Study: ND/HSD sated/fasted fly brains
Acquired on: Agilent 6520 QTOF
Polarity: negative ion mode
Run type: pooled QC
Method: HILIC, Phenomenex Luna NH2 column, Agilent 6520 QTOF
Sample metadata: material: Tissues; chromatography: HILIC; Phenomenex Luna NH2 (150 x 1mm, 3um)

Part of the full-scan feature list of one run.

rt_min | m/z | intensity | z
4.59 | 336.898 | 7.5e2 | -
4.60 | 270.880 | 9.7e2 | -
4.60 | 235.182 | 7.1e2 | -
4.62 | 361.006 | 7.8e2 | -
4.62 | 352.853 | 6.8e2 | -
4.64 | 323.171 | 1.6e3 | -
4.64 | 471.118 | 9.1e2 | -
4.65 | 89.025 | 1.9e3 | -
4.65 | 212.086 | 1.6e3 | -
4.65 | 381.347 | 1.0e3 | -
4.65 | 247.049 | 9.5e2 | -
4.67 | 157.037 | 7.3e2 | -
4.69 | 715.516 | 1.3e3 | -
4.69 | 170.079 | 1.1e3 | -
4.69 | 958.975 | 8.4e2 | -
4.69 | 983.990 | 8.0e2 | -
4.70 | 449.132 | 1.6e3 | -
4.70 | 120.037 | 8.4e2 | -
4.70 | 279.163 | 7.0e2 | -
4.75 | 298.281 | 1.1e3 | -
4.77 | 617.285 | 1.2e3 | -
4.77 | 450.131 | 8.3e2 | -
4.77 | 285.045 | 7.0e2 | -
4.79 | 232.924 | 2.1e3 | -
4.79 | 157.034 | 1.2e3 | -
4.82 | 248.057 | 1.2e3 | -
4.84 | 310.152 | 1.8e3 | -
4.84 | 174.955 | 1.3e3 | -
4.84 | 115.076 | 1.0e3 | -
4.84 | 310.282 | 9.4e2 | -
4.85 | 309.159 | 1.3e3 | -
4.85 | 208.070 | 1.3e3 | -
4.85 | 177.041 | 8.9e2 | -
4.85 | 152.933 | 7.5e2 | -
4.87 | 307.264 | 1.3e3 | -
4.87 | 208.069 | 1.2e3 | -
4.87 | 156.948 | 1.1e3 | -
4.87 | 486.286 | 7.1e2 | -
4.89 | 233.045 | 1.0e3 | -
4.89 | 509.346 | 6.9e2 | -
4.90 | 336.896 | 6.8e2 | -
4.92 | 383.224 | 7.8e2 | -
4.92 | 270.883 | 7.0e2 | -
4.94 | 121.031 | 7.5e2 | -
4.94 | 280.980 | 6.7e2 | -
4.95 | 367.245 | 1.9e3 | -
4.95 | 401.233 | 1.7e3 | -
4.95 | 463.327 | 1.6e3 | 1
4.97 | 286.912 | 9.4e2 | -
4.97 | 138.939 | 8.1e2 | -
4.99 | 285.094 | 1.7e3 | -
4.99 | 209.081 | 1.2e3 | -
4.99 | 208.932 | 1.1e3 | -
4.99 | 210.921 | 9.8e2 | -
4.99 | 249.033 | 8.0e2 | -
4.99 | 292.889 | 7.0e2 | -
5.00 | 323.255 | 1.5e3 | 1
5.00 | 295.263 | 1.5e3 | -
5.00 | 495.335 | 7.9e2 | -
5.00 | 258.921 | 7.8e2 | -
5.02 | 254.906 | 9.9e2 | -
5.02 | 382.246 | 7.6e2 | -
5.02 | 157.035 | 7.4e2 | -
5.04 | 247.045 | 1.7e3 | -
5.04 | 307.261 | 1.1e3 | -
5.04 | 366.265 | 1.0e3 | -
5.04 | 305.250 | 8.5e2 | -
5.04 | 152.034 | 7.5e2 | -
5.07 | 376.217 | 1.4e3 | -
5.07 | 457.228 | 1.2e3 | -
5.09 | 625.381 | 7.1e2 | -
5.12 | 323.252 | 1.1e3 | -
5.12 | 174.954 | 9.3e2 | -
5.12 | 176.928 | 8.9e2 | -
5.14 | 115.078 | 7.4e2 | -
5.15 | 692.120 | 1.3e3 | -
5.15 | 210.918 | 1.2e3 | -
5.17 | 884.532 | 8.5e2 | -
5.17 | 121.028 | 8.5e2 | -
5.17 | 258.924 | 8.4e2 | -
5.19 | 363.249 | 1.9e3 | -
5.19 | 308.189 | 1.8e3 | -
5.19 | 282.402 | 9.9e2 | -
5.19 | 423.106 | 9.4e2 | -
5.20 | 1002.920 | 2.4e3 | -
5.20 | 691.973 | 2.3e3 | -
5.20 | 983.998 | 2.3e3 | -
5.20 | 353.211 | 1.4e3 | -
5.20 | 1030.013 | 1.3e3 | -
5.20 | 1031.982 | 1.2e3 | -
5.20 | 261.061 | 1.1e3 | -
5.20 | 120.038 | 1.0e3 | -
5.20 | 958.975 | 8.7e2 | -
5.22 | 883.528 | 1.8e3 | -
5.22 | 663.325 | 1.2e3 | -
5.22 | 129.091 | 8.1e2 | -
5.24 | 271.237 | 1.2e3 | -
5.24 | 693.124 | 7.6e2 | -
5.24 | 397.207 | 7.4e2 | -
5.24 | 283.110 | 7.2e2 | -
5.25 | 361.235 | 1.1e3 | -
5.25 | 919.488 | 7.8e2 | -
5.27 | 882.519 | 1.9e3 | -
5.27 | 268.235 | 1.5e3 | -
5.27 | 847.545 | 1.2e3 | 1
5.27 | 365.249 | 1.1e3 | -
5.29 | 402.133 | 1.5e3 | -
5.29 | 895.468 | 9.4e2 | -
5.29 | 865.569 | 8.9e2 | -
5.30 | 939.500 | 8.4e2 | -
5.32 | 212.084 | 6.9e2 | -
5.34 | 830.484 | 1.0e3 | -
5.34 | 380.087 | 9.6e2 | -
5.35 | 895.474 | 1.0e3 | -
5.35 | 239.077 | 7.2e2 | -
5.37 | 323.196 | 1.9e3 | -
5.37 | 939.513 | 1.1e3 | -
5.37 | 335.220 | 7.9e2 | -
5.37 | 174.957 | 7.7e2 | -
5.37 | 846.530 | 7.5e2 | -
5.39 | 295.227 | 1.0e3 | -
5.39 | 212.079 | 8.8e2 | -
5.40 | 339.214 | 1.3e3 | -
5.40 | 917.487 | 1.1e3 | -
5.40 | 941.521 | 9.9e2 | 1
5.40 | 878.489 | 7.6e2 | -
5.40 | 896.473 | 7.2e2 | -
5.42 | 373.203 | 1.8e3 | -
5.42 | 897.488 | 1.1e3 | 1
5.42 | 597.348 | 9.1e2 | -
5.44 | 258.239 | 8.1e2 | -
5.44 | 210.919 | 7.2e2 | -
5.45 | 915.489 | 8.3e2 | -
5.47 | 297.152 | 8.0e2 | -
5.49 | 877.485 | 1.4e3 | -
5.49 | 838.549 | 1.0e3 | 1
5.50 | 423.112 | 9.9e2 | -
5.50 | 121.028 | 9.7e2 | -
5.50 | 199.170 | 8.8e2 | -
5.50 | 177.039 | 8.3e2 | -
5.52 | 845.524 | 1.4e3 | -
5.52 | 251.201 | 1.2e3 | -
5.52 | 235.181 | 1.1e3 | -
5.52 | 810.525 | 8.9e2 | -
5.54 | 821.523 | 8.2e2 | 1
5.54 | 350.210 | 7.0e2 | -
5.55 | 335.222 | 9.6e2 | -
5.59 | 683.226 | 9.4e2 | -
5.59 | 239.074 | 8.1e2 | -
5.59 | 261.055 | 7.9e2 | -
5.60 | 635.294 | 2.4e3 | 1
5.60 | 423.104 | 1.3e3 | -
5.60 | 265.146 | 1.1e3 | -
5.60 | 295.222 | 9.5e2 | -
5.60 | 112.986 | 6.8e2 | -
5.62 | 143.105 | 1.4e3 | -
5.64 | 958.967 | 6.8e2 | -
5.65 | 173.957 | 1.4e3 | -
5.65 | 261.060 | 8.3e2 | -
5.65 | 177.041 | 7.6e2 | -
5.69 | 809.513 | 2.0e3 | 1
5.69 | 341.273 | 8.8e2 | -
5.69 | 254.907 | 8.7e2 | -
5.70 | 297.244 | 1.9e3 | -
5.70 | 285.044 | 7.2e2 | -
5.70 | 233.922 | 6.9e2 | -
5.74 | 117.074 | 9.9e2 | -
5.75 | 453.285 | 8.4e2 | -
5.75 | 115.076 | 7.6e2 | -
5.77 | 311.181 | 1.7e3 | -
5.77 | 156.950 | 9.1e2 | -
5.79 | 201.037 | 9.4e2 | -
5.80 | 247.044 | 2.4e3 | -
5.80 | 346.172 | 7.0e2 | -
5.82 | 208.934 | 1.7e3 | -
5.82 | 233.041 | 1.1e3 | -
5.82 | 192.903 | 8.6e2 | -
5.82 | 177.037 | 8.0e2 | -
5.84 | 269.244 | 2.3e3 | -
5.84 | 239.078 | 7.6e2 | -
5.84 | 403.135 | 7.5e2 | -
5.85 | 569.317 | 2.1e3 | 1
5.85 | 292.888 | 9.7e2 | -
5.85 | 477.392 | 9.1e2 | -
5.85 | 161.043 | 8.4e2 | -
5.85 | 285.047 | 7.6e2 | -
5.85 | 360.266 | 7.0e2 | -
5.87 | 345.170 | 1.8e3 | -
5.87 | 176.929 | 9.4e2 | -
5.87 | 570.319 | 7.2e2 | -
5.89 | 683.224 | 1.4e3 | 1
5.89 | 210.923 | 1.1e3 | -
5.89 | 138.941 | 7.5e2 | -
5.89 | 381.076 | 6.8e2 | -
5.90 | 423.103 | 1.4e3 | -
5.90 | 115.074 | 1.0e3 | -
5.90 | 361.146 | 8.4e2 | -
5.92 | 343.114 | 1.7e3 | -
5.92 | 311.181 | 1.3e3 | -
5.92 | 193.052 | 1.0e3 | -
5.92 | 336.897 | 8.7e2 | -
5.92 | 295.224 | 7.4e2 | -
5.92 | 129.091 | 6.8e2 | -
5.94 | 691.974 | 1.1e3 | -
5.94 | 712.489 | 6.8e2 | -
5.95 | 779.470 | 1.2e3 | -
5.95 | 156.950 | 1.0e3 | -
5.97 | 270.881 | 7.9e2 | -
5.99 | 261.057 | 8.5e2 | -
5.99 | 121.030 | 7.0e2 | -
6.02 | 727.548 | 9.1e2 | -
6.02 | 509.287 | 8.0e2 | -
6.04 | 364.095 | 1.4e3 | -
6.05 | 115.070 | 1.3e3 | -
6.07 | 233.043 | 1.2e3 | -
6.07 | 239.074 | 9.0e2 | -
6.07 | 297.240 | 8.9e2 | -
6.09 | 729.562 | 1.3e3 | -
6.09 | 234.042 | 6.8e2 | -
6.10 | 448.137 | 1.0e3 | -
6.12 | 483.131 | 7.1e2 | -
6.14 | 247.044 | 1.9e3 | -
6.14 | 265.143 | 7.5e2 | -
6.15 | 507.271 | 1.1e3 | -
6.17 | 1015.984 | 1.2e3 | -
6.17 | 120.039 | 1.2e3 | -
6.17 | 286.911 | 1.0e3 | -
6.17 | 177.040 | 9.8e2 | -
6.17 | 254.902 | 7.0e2 | -
6.17 | 545.194 | 6.8e2 | -
6.19 | 249.032 | 1.4e3 | -
6.19 | 156.948 | 1.1e3 | -
6.20 | 176.045 | 1.6e3 | -
6.20 | 215.034 | 1.5e3 | -
6.20 | 282.083 | 1.4e3 | -
6.20 | 155.946 | 1.3e3 | -
6.20 | 341.274 | 9.5e2 | -
6.20 | 138.021 | 6.7e2 | -
6.22 | 210.923 | 1.3e3 | -
6.24 | 201.036 | 1.0e3 | -
6.24 | 172.015 | 8.2e2 | -
6.24 | 958.975 | 7.1e2 | -
6.29 | 741.525 | 9.4e2 | -
6.30 | 744.549 | 8.6e2 | -
6.30 | 738.499 | 7.2e2 | -
6.37 | 727.546 | 9.8e2 | -
6.39 | 210.919 | 1.1e3 | -
6.39 | 270.883 | 9.1e2 | -
6.40 | 545.197 | 1.3e3 | -
6.42 | 457.175 | 8.4e2 | -
6.44 | 740.522 | 1.7e3 | -
6.44 | 478.154 | 1.2e3 | -
6.44 | 744.551 | 1.0e3 | -
6.44 | 220.024 | 6.8e2 | -
6.45 | 121.029 | 8.3e2 | -
6.47 | 154.048 | 1.4e3 | -
6.47 | 807.991 | 6.9e2 | -
6.49 | 247.045 | 2.3e3 | -
6.50 | 225.066 | 2.1e3 | -
6.50 | 147.045 | 1.9e3 | -
6.50 | 336.899 | 6.9e2 | -
6.52 | 138.018 | 8.7e2 | -
6.52 | 161.044 | 8.4e2 | -
6.54 | 738.507 | 9.3e2 | 1
6.54 | 274.052 | 7.9e2 | -
6.54 | 176.928 | 7.7e2 | -
6.54 | 192.902 | 7.4e2 | -
6.55 | 983.989 | 8.6e2 | -
6.55 | 500.135 | 8.3e2 | -
6.57 | 344.118 | 7.1e2 | -
6.59 | 282.082 | 1.2e3 | -
6.59 | 261.052 | 9.8e2 | -
6.59 | 251.100 | 7.9e2 | -
6.59 | 212.072 | 7.2e2 | -
6.60 | 405.102 | 1.1e3 | -
6.60 | 297.244 | 7.6e2 | -
6.60 | 374.121 | 6.8e2 | -
6.62 | 343.259 | 2.2e3 | -
6.62 | 196.058 | 1.4e3 | -
6.62 | 241.037 | 9.0e2 | -
6.62 | 687.544 | 8.5e2 | -
6.67 | 285.092 | 1.9e3 | -
6.67 | 506.188 | 1.4e3 | -
6.67 | 457.174 | 8.4e2 | -
6.74 | 232.026 | 1.8e3 | -
6.75 | 254.008 | 9.7e2 | -
6.77 | 958.972 | 8.1e2 | -
6.77 | 500.135 | 7.4e2 | -
6.77 | 381.088 | 6.7e2 | -
6.79 | 297.241 | 8.1e2 | -
6.79 | 261.058 | 7.7e2 | -
6.80 | 683.225 | 1.6e3 | -
6.80 | 249.033 | 1.3e3 | -
6.82 | 297.147 | 1.6e3 | -
6.82 | 705.204 | 6.7e2 | -
6.84 | 483.131 | 8.7e2 | -
6.85 | 205.159 | 8.5e2 | -
6.87 | 478.152 | 1.1e3 | -
6.89 | 405.105 | 1.2e3 | -
6.90 | 210.919 | 1.2e3 | -
6.90 | 161.044 | 1.0e3 | -
6.92 | 491.163 | 1.3e3 | -
6.95 | 322.009 | 1.7e3 | -
6.95 | 512.142 | 1.5e3 | 1
6.95 | 360.113 | 1.1e3 | -
6.95 | 233.044 | 1.0e3 | -
6.97 | 1015.990 | 1.1e3 | -
6.97 | 727.551 | 7.9e2 | -
6.99 | 234.921 | 8.3e2 | -
6.99 | 281.986 | 7.2e2 | -
7.00 | 319.075 | 1.0e3 | -
7.00 | 94.980 | 8.9e2 | -
7.00 | 129.090 | 6.9e2 | -
7.02 | 188.035 | 2.4e3 | -
7.02 | 230.046 | 1.2e3 | -
7.02 | 206.002 | 1.0e3 | -
7.02 | 232.030 | 1.0e3 | -
7.02 | 225.068 | 7.3e2 | -
7.04 | 285.096 | 2.2e3 | -
7.04 | 150.040 | 1.6e3 | -
7.04 | 208.070 | 1.2e3 | -
7.04 | 258.920 | 1.1e3 | -
7.04 | 196.060 | 8.5e2 | -
7.05 | 423.037 | 9.3e2 | -
7.05 | 261.056 | 7.2e2 | -
7.05 | 483.135 | 7.2e2 | -
7.05 | 197.155 | 6.9e2 | -
7.07 | 399.067 | 1.8e3 | 1
7.07 | 266.013 | 1.5e3 | -
7.07 | 381.083 | 7.6e2 | -
7.09 | 403.134 | 1.2e3 | -
7.09 | 1015.984 | 1.1e3 | -
7.09 | 744.549 | 8.1e2 | -
7.09 | 254.011 | 7.8e2 | -
7.09 | 254.959 | 6.8e2 | -
7.10 | 741.521 | 7.9e2 | -
7.15 | 185.154 | 2.0e3 | -
7.17 | 232.027 | 1.1e3 | -
7.19 | 364.099 | 9.4e2 | -
7.19 | 204.082 | 8.5e2 | -
7.19 | 292.893 | 7.9e2 | -
7.20 | 281.249 | 1.0e3 | -
7.22 | 258.919 | 1.1e3 | -
7.25 | 423.096 | 1.4e3 | -
7.25 | 266.015 | 1.1e3 | -
7.27 | 210.923 | 9.9e2 | -
7.27 | 192.902 | 8.1e2 | -
7.29 | 421.043 | 1.1e3 | -
7.29 | 336.899 | 8.7e2 | -
7.29 | 254.006 | 6.8e2 | -
7.30 | 253.218 | 7.5e2 | -
7.32 | 154.050 | 9.9e2 | -
7.34 | 423.105 | 1.0e3 | -
7.34 | 135.970 | 7.6e2 | -
7.35 | 249.032 | 1.3e3 | -
7.37 | 254.904 | 9.9e2 | -
7.37 | 744.554 | 8.8e2 | -
7.37 | 741.528 | 8.4e2 | -
7.39 | 254.957 | 9.0e2 | -
7.39 | 958.972 | 7.3e2 | -
7.40 | 385.072 | 1.3e3 | -
7.42 | 256.238 | 9.2e2 | -
7.44 | 152.934 | 8.3e2 | -
7.44 | 293.175 | 7.5e2 | -
7.45 | 743.540 | 1.1e3 | -
7.49 | 267.159 | 1.1e3 | -
7.49 | 292.890 | 9.3e2 | -
7.50 | 423.101 | 1.1e3 | -
7.50 | 138.941 | 1.0e3 | -
7.50 | 744.548 | 8.4e2 | -
7.54 | 340.233 | 1.2e3 | -
7.54 | 741.518 | 6.8e2 | -
7.57 | 285.046 | 7.8e2 | -
7.57 | 241.213 | 6.8e2 | -
7.59 | 186.974 | 8.3e2 | -
7.62 | 254.906 | 8.3e2 | -
7.64 | 212.075 | 7.1e2 | -
7.67 | 340.233 | 1.0e3 | -
7.67 | 256.237 | 8.3e2 | -
7.67 | 228.204 | 8.1e2 | -
7.67 | 150.936 | 6.8e2 | -
7.69 | 285.041 | 7.5e2 | -
7.69 | 380.082 | 7.4e2 | -
7.70 | 193.054 | 1.1e3 | -
7.70 | 138.019 | 7.0e2 | -
7.72 | 204.911 | 7.5e2 | -
7.74 | 997.013 | 1.2e3 | -
7.74 | 119.976 | 9.5e2 | -
7.75 | 210.921 | 1.7e3 | -
7.75 | 176.928 | 1.4e3 | -
7.75 | 177.040 | 1.0e3 | -
7.75 | 254.906 | 8.3e2 | -
7.77 | 172.142 | 1.1e3 | -
7.77 | 691.973 | 1.0e3 | -
7.77 | 958.973 | 8.8e2 | -
7.77 | 430.156 | 8.7e2 | -
7.77 | 727.547 | 8.6e2 | -
7.80 | 258.921 | 1.1e3 | -
7.82 | 235.181 | 8.9e2 | -
7.82 | 230.914 | 7.4e2 | -
